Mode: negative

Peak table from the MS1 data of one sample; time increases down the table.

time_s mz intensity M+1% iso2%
544 441.089 6.6e4 - -
545 407.045 1.6e5 - -
545 363.057 8.4e4 - -
545 406.045 7.6e4 - -
545 237.125 7.6e4 - -
545 335.009 7.0e4 - -
545 409.063 6.2e4 - -
545 360.027 5.8e4 - -
545 233.155 4.9e4 - -
545 453.016 4.6e4 - -
545 295.068 4.0e4 - -
545 363.075 3.8e4 - -
545 315.034 3.7e4 - -
545 445.045 3.7e4 - -
545 393.096 3.6e4 - -
546 389.034 1.3e5 - -
546 373.023 7.1e4 - -
546 343.077 4.0e4 - -
546 348.063 5.6e5 - -
546 201.022 5.4e5 - -
546 245.031 4.4e5 - -
546 218.031 4.3e5 - -
546 278.999 3.8e5 - -
546 116.983 3.7e5 - -
546 390.049 3.7e5 8 107
546 540.054 3.3e5 16 -
546 119.035 2.7e5 - -
546 374.054 2.6e5 - -
546 357.028 2.3e5 - -
546 379.070 2.0e5 - -
546 371.084 1.8e5 - -
546 232.984 1.6e5 - -
546 233.067 1.3e5 - -
546 429.049 1.2e5 - -
546 129.031 1.2e5 - -
546 391.068 1.1e5 - -
546 409.009 9.8e4 - -
546 397.026 9.7e4 - -
546 251.078 9.2e4 - -
546 402.050 9.0e4 - -
546 377.055 8.8e4 - -
546 266.060 8.1e4 - -
546 461.075 8.0e4 - -
546 435.096 7.4e4 - -
546 507.081 6.5e4 - -
546 432.129 6.2e4 - -
546 262.066 6.2e4 - -
546 331.048 6.1e4 - -
546 491.086 5.6e4 - -
546 460.079 5.5e4 - -
546 288.976 5.3e4 - -
547 449.075 3.5e5 - -
547 392.065 2.8e5 - -
547 479.085 1.5e5 9 -
547 445.080 3.6e4 - -
547 361.023 2.9e5 21 -
547 347.027 2.3e5 - -
547 233.031 2.3e5 - -
547 392.038 1.6e5 - -
547 321.081 1.4e5 - -
547 698.083 1.4e5 - -
547 373.059 1.2e5 - -
547 519.096 1.2e5 - -
547 378.074 1.0e5 - -
547 551.069 8.9e4 - -
547 356.032 8.8e4 - -
547 619.100 8.1e4 - -
547 348.048 8.1e4 - -
549 373.029 9.4e4 - -
549 300.040 5.5e4 - -
549 390.999 4.8e4 - -
549 102.020 3.6e5 - -
549 372.031 2.5e5 - -
549 522.088 2.4e5 12 -
549 454.089 1.2e5 - -
550 386.114 2.2e5 - -
550 421.063 2.1e5 - -
550 438.025 1.7e5 - -
552 359.062 7.7e4 - -
552 421.081 5.3e4 - -
552 377.000 4.1e4 - -
552 359.027 5.7e5 - -
553 419.010 2.5e5 - -
553 417.044 2.4e5 - -
553 394.067 2.2e5 - -
555 557.059 3.3e5 - -
556 533.060 1.1e5 - -
556 551.035 6.1e4 - -
556 403.968 2.9e5 - -
557 352.043 6.2e4 - -
557 410.113 4.2e4 - -
559 357.028 3.6e5 - -
560 422.101 6.2e4 - -
560 390.017 5.5e4 - -
560 572.059 5.3e4 - -
560 579.041 3.8e4 - -
560 532.063 3.7e4 - -
562 359.067 1.2e5 - -
562 394.018 9.8e4 16 -
562 542.064 7.7e4 - -
562 352.083 5.0e4 - -
562 377.009 4.8e4 - -
562 452.981 4.6e4 - -
562 373.030 4.4e5 - -
562 349.045 3.8e5 - -
563 573.018 6.1e4 - -
563 433.007 5.6e4 - -
563 330.980 3.9e4 - -
563 418.093 3.9e4 - -
564 354.065 5.6e5 - -
564 381.025 4.7e5 - -
564 231.063 3.9e5 - -
564 536.077 2.6e5 - -
565 352.038 6.2e4 - -
565 351.231 4.4e5 - -
565 350.063 4.4e5 - -
565 311.062 4.0e5 - -
565 376.007 3.7e5 - -
565 235.047 3.5e5 - -
566 309.081 4.8e4 - -
566 423.080 4.4e4 - -
568 351.023 7.2e4 - -
568 454.089 6.5e4 - -
568 577.034 6.3e4 - -
568 456.090 5.4e4 - -
568 254.006 4.3e4 - -
568 565.038 5.0e5 6 -
568 361.059 4.5e5 - -
568 389.053 3.3e5 - -
569 534.079 8.7e4 - -
569 436.025 7.6e4 - -
569 358.864 5.5e4 - -
569 579.042 3.7e4 - -
569 571.055 5.1e5 - -
569 455.086 5.0e5 - -
569 88.012 4.3e5 - -
569 543.061 4.3e5 - -
571 587.029 6.6e4 - -
571 73.029 3.9e5 - -
571 441.070 2.6e5 - -
571 374.054 2.6e5 - -
572 359.067 1.2e5 - -
572 682.134 4.6e4 - -
572 233.031 3.6e5 - -
572 375.015 3.3e5 - -
572 351.087 3.1e5 - -
572 265.057 2.7e5 - -
572 407.065 2.6e5 - -
573 359.025 9.6e4 - -
573 254.992 8.3e4 - -
574 104.036 4.5e5 - -
574 489.070 2.2e5 - -
575 359.021 1.1e5 - -
575 359.062 8.7e4 - -
575 412.064 6.0e4 - -
575 406.069 4.4e4 - -
575 435.060 3.9e4 - -
575 454.101 2.0e5 - -
576 390.081 4.6e5 12 -
576 665.178 3.6e4 - -
577 74.025 4.1e5 - -
577 408.060 2.2e5 - -
577 321.047 2.2e5 - -
577 365.055 1.7e5 - -
578 533.116 4.5e4 - -
578 214.049 5.4e5 - -
578 732.140 3.1e5 - -
578 233.031 2.8e5 - -
578 233.155 1.6e5 - -
578 256.237 1.3e5 - -
578 344.048 1.3e5 - -
578 350.888 1.2e5 - -
580 175.049 5.1e5 - -
580 197.007 3.5e5 - -
580 346.048 2.4e5 - -
580 362.050 1.5e5 - -
580 348.048 1.3e5 - -
580 556.108 1.2e5 - -
580 355.053 1.1e5 - -
581 157.014 2.9e5 - -
581 175.967 1.8e5 - -
581 359.095 1.3e5 - -
581 278.003 9.3e4 - -
583 175.041 5.1e5 - -
583 201.022 4.5e5 - -
583 121.030 3.0e5 - -
583 149.046 1.7e5 - -
583 507.080 1.0e5 - -
584 505.145 2.7e5 43 -
584 110.025 5.2e5 - -
584 78.959 4.1e5 - -
584 344.061 3.9e5 26 2
584 122.986 3.9e5 - -
584 147.043 3.3e5 - -
584 152.012 2.4e5 - -
584 98.967 2.4e5 - -
584 337.042 1.9e5 - -
584 322.079 1.8e5 - -
584 245.063 1.8e5 - -
584 315.082 1.4e5 - -
